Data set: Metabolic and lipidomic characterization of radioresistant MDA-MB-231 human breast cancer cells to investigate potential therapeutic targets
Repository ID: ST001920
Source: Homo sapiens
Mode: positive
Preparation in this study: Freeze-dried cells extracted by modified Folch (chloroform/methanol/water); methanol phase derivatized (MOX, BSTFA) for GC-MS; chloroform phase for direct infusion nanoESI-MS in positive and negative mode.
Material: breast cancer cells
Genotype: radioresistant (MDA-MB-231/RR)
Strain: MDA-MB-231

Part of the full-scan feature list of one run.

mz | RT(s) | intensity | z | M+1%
851.4 | 49 | 1.7e4 | - | -
826.2 | 49 | 1.6e4 | - | -
564.2 | 49 | 3.2e4 | - | -
808.5 | 49 | 3.1e4 | - | -
606.6 | 49 | 3.0e4 | - | -
768.6 | 49 | 2.9e4 | - | -
1037.3 | 49 | 2.5e4 | - | -
840.5 | 49 | 2.0e4 | - | -
663.3 | 49 | 2.0e4 | - | -
688.0 | 49 | 1.9e4 | - | -
730.4 | 49 | 1.8e4 | - | -
550.9 | 49 | 1.8e4 | - | -
1155.9 | 49 | 1.7e4 | - | -
707.6 | 49 | 1.7e4 | - | -
834.0 | 49 | 2.9e4 | - | -
575.9 | 49 | 2.4e4 | - | -
1041.3 | 49 | 2.4e4 | - | -
722.4 | 49 | 2.2e4 | - | -
813.2 | 49 | 2.2e4 | - | -
1058.6 | 49 | 2.1e4 | - | -
827.8 | 49 | 1.8e4 | - | -
535.4 | 49 | 1.7e4 | - | -
481.4 | 49 | 1.6e4 | - | -
985.3 | 49 | 3.5e4 | - | -
794.2 | 49 | 2.9e4 | - | -
595.9 | 49 | 2.7e4 | - | -
633.1 | 49 | 2.3e4 | - | -
612.5 | 49 | 2.2e4 | - | -
676.4 | 49 | 2.0e4 | - | -
684.3 | 49 | 2.0e4 | - | -
623.4 | 49 | 1.9e4 | - | -
1054.4 | 49 | 1.8e4 | - | -
832.1 | 50 | 3.2e4 | - | -
590.6 | 50 | 2.8e4 | - | -
586.1 | 50 | 2.6e4 | - | -
812.4 | 50 | 2.5e4 | - | -
764.2 | 50 | 2.3e4 | - | -
1032.5 | 50 | 2.2e4 | - | -
834.4 | 50 | 2.1e4 | - | -
685.6 | 50 | 2.1e4 | - | -
624.3 | 50 | 2.0e4 | - | -
1039.7 | 50 | 2.0e4 | - | -
744.3 | 50 | 2.0e4 | - | -
688.4 | 50 | 1.9e4 | - | -
841.0 | 50 | 1.8e4 | - | -
637.3 | 50 | 1.8e4 | - | -
625.3 | 50 | 3.5e4 | - | -
835.1 | 50 | 2.6e4 | - | -
813.6 | 50 | 2.4e4 | - | -
582.8 | 50 | 2.4e4 | - | -
706.5 | 50 | 2.4e4 | - | -
537.1 | 50 | 2.2e4 | - | -
793.3 | 50 | 2.2e4 | - | -
826.1 | 50 | 2.2e4 | 1 | 83
848.4 | 50 | 2.2e4 | - | -
746.1 | 50 | 2.0e4 | - | -
780.4 | 50 | 2.0e4 | - | -
733.7 | 50 | 3.4e4 | - | -
784.2 | 50 | 3.4e4 | - | -
783.4 | 50 | 2.5e4 | - | -
837.3 | 50 | 2.5e4 | 1 | 73
773.6 | 50 | 2.4e4 | - | -
604.8 | 50 | 2.1e4 | - | -
485.2 | 50 | 2.1e4 | - | -
509.5 | 50 | 2.0e4 | - | -
937.1 | 50 | 1.9e4 | - | -
651.0 | 50 | 1.9e4 | - | -
598.3 | 50 | 1.7e4 | - | -
783.8 | 50 | 2.4e4 | - | -
641.6 | 50 | 2.3e4 | - | -
748.5 | 50 | 2.2e4 | - | -
656.5 | 50 | 2.1e4 | - | -
656.9 | 50 | 2.0e4 | - | -
766.4 | 50 | 1.8e4 | 1 | 75
730.8 | 50 | 1.7e4 | - | -
581.2 | 50 | 1.7e4 | - | -
672.4 | 50 | 1.6e4 | - | -
1014.4 | 50 | 3.4e4 | - | -
624.9 | 50 | 3.0e4 | - | -
810.5 | 50 | 3.0e4 | - | -
808.6 | 50 | 2.8e4 | - | -
762.8 | 50 | 2.7e4 | - | -
552.6 | 50 | 2.3e4 | - | -
693.7 | 50 | 2.3e4 | - | -
1037.5 | 50 | 2.1e4 | 1 | 102
629.0 | 50 | 2.0e4 | - | -
631.2 | 50 | 1.7e4 | - | -
550.4 | 50 | 1.7e4 | - | -
622.8 | 50 | 2.9e4 | - | -
733.2 | 50 | 2.8e4 | - | -
824.2 | 50 | 2.4e4 | - | -
777.3 | 50 | 2.3e4 | - | -
533.1 | 50 | 2.2e4 | - | -
591.6 | 50 | 2.1e4 | - | -
748.7 | 50 | 2.1e4 | 1 | 77
538.1 | 50 | 1.8e4 | - | -
626.8 | 50 | 3.4e4 | - | -
774.7 | 50 | 2.9e4 | - | -
792.3 | 50 | 2.5e4 | - | -
509.0 | 50 | 2.2e4 | - | -
484.5 | 50 | 2.0e4 | - | -
1008.4 | 50 | 1.9e4 | - | -
752.3 | 50 | 1.8e4 | - | -
703.1 | 50 | 1.8e4 | - | -
769.4 | 50 | 1.7e4 | - | -
1035.1 | 50 | 2.7e4 | - | -
1041.8 | 50 | 2.1e4 | - | -
1040.4 | 50 | 1.9e4 | - | -
1036.6 | 50 | 1.9e4 | - | -
731.5 | 50 | 1.8e4 | - | -
776.9 | 51 | 2.9e4 | - | -
612.2 | 51 | 2.7e4 | - | -
752.5 | 51 | 2.6e4 | - | -
1037.6 | 51 | 2.1e4 | - | -
676.0 | 51 | 2.0e4 | - | -
1057.1 | 51 | 1.6e4 | - | -
805.5 | 51 | 3.3e4 | 1 | 71
532.5 | 51 | 3.2e4 | - | -
814.5 | 51 | 3.0e4 | - | -
797.1 | 51 | 2.9e4 | - | -
614.8 | 51 | 2.9e4 | - | -
825.1 | 51 | 2.9e4 | 1 | 73
632.7 | 51 | 2.3e4 | - | -
601.1 | 51 | 2.0e4 | - | -
648.4 | 51 | 1.8e4 | - | -
806.3 | 51 | 3.2e4 | 1 | 52
832.9 | 51 | 3.1e4 | - | -
533.3 | 51 | 2.9e4 | - | -
1034.0 | 51 | 2.3e4 | - | -
735.6 | 51 | 2.1e4 | - | -
836.5 | 51 | 2.0e4 | - | -
670.4 | 51 | 2.0e4 | - | -
1015.5 | 51 | 2.0e4 | - | -
631.1 | 51 | 1.8e4 | - | -
1032.3 | 51 | 1.8e4 | - | -
692.6 | 51 | 1.7e4 | - | -
854.4 | 51 | 1.7e4 | - | -
1036.4 | 51 | 3.2e4 | - | -
799.6 | 51 | 2.8e4 | - | -
821.9 | 51 | 2.8e4 | - | -
835.5 | 51 | 2.3e4 | - | -
829.2 | 51 | 2.2e4 | - | -
1015.3 | 51 | 2.2e4 | - | -
830.2 | 51 | 2.1e4 | - | -
1027.6 | 51 | 1.7e4 | - | -
831.0 | 51 | 3.2e4 | - | -
608.3 | 51 | 3.0e4 | - | -
598.8 | 51 | 2.2e4 | - | -
986.5 | 51 | 2.1e4 | - | -
828.0 | 51 | 2.0e4 | - | -
850.4 | 51 | 1.9e4 | - | -
699.3 | 51 | 1.9e4 | - | -
781.4 | 51 | 1.8e4 | - | -
847.0 | 51 | 1.8e4 | - | -
797.5 | 51 | 2.5e4 | - | -
1037.8 | 51 | 2.4e4 | - | -
1040.9 | 51 | 2.4e4 | - | -
639.5 | 51 | 2.3e4 | - | -
531.7 | 51 | 2.2e4 | - | -
795.4 | 51 | 2.1e4 | - | -
638.7 | 51 | 2.0e4 | - | -
677.4 | 51 | 2.0e4 | - | -
944.0 | 51 | 1.9e4 | - | -
903.9 | 51 | 1.8e4 | - | -
842.8 | 51 | 1.8e4 | - | -
1030.2 | 51 | 1.7e4 | - | -
681.1 | 51 | 1.7e4 | - | -
830.7 | 51 | 2.8e4 | - | -
821.3 | 51 | 2.8e4 | - | -
808.8 | 51 | 2.5e4 | - | -
794.4 | 51 | 2.4e4 | - | -
791.4 | 51 | 2.0e4 | - | -
735.5 | 51 | 2.0e4 | - | -
1111.5 | 51 | 1.9e4 | - | -
770.4 | 51 | 1.8e4 | - | -
1020.4 | 51 | 1.8e4 | - | -
693.2 | 51 | 1.8e4 | - | -
612.9 | 51 | 3.0e4 | - | -
732.0 | 51 | 3.0e4 | - | -
595.7 | 51 | 2.7e4 | - | -
1039.2 | 51 | 2.4e4 | - | -
522.6 | 51 | 2.3e4 | - | -
1041.5 | 51 | 2.1e4 | - | -
861.8 | 51 | 2.0e4 | - | -
647.2 | 51 | 1.7e4 | - | -
1007.4 | 51 | 1.7e4 | - | -
783.4 | 52 | 3.0e4 | - | -
537.2 | 52 | 2.4e4 | - | -
522.4 | 52 | 2.3e4 | - | -
824.0 | 52 | 2.1e4 | - | -
628.4 | 52 | 2.0e4 | - | -
812.5 | 52 | 1.9e4 | - | -
735.3 | 52 | 1.9e4 | - | -
897.1 | 52 | 1.8e4 | - | -
566.9 | 52 | 1.6e4 | - | -
626.7 | 52 | 3.2e4 | - | -
718.4 | 52 | 3.0e4 | 1 | 65
833.7 | 52 | 2.7e4 | - | -
577.1 | 52 | 2.6e4 | - | -
622.8 | 52 | 2.5e4 | - | -
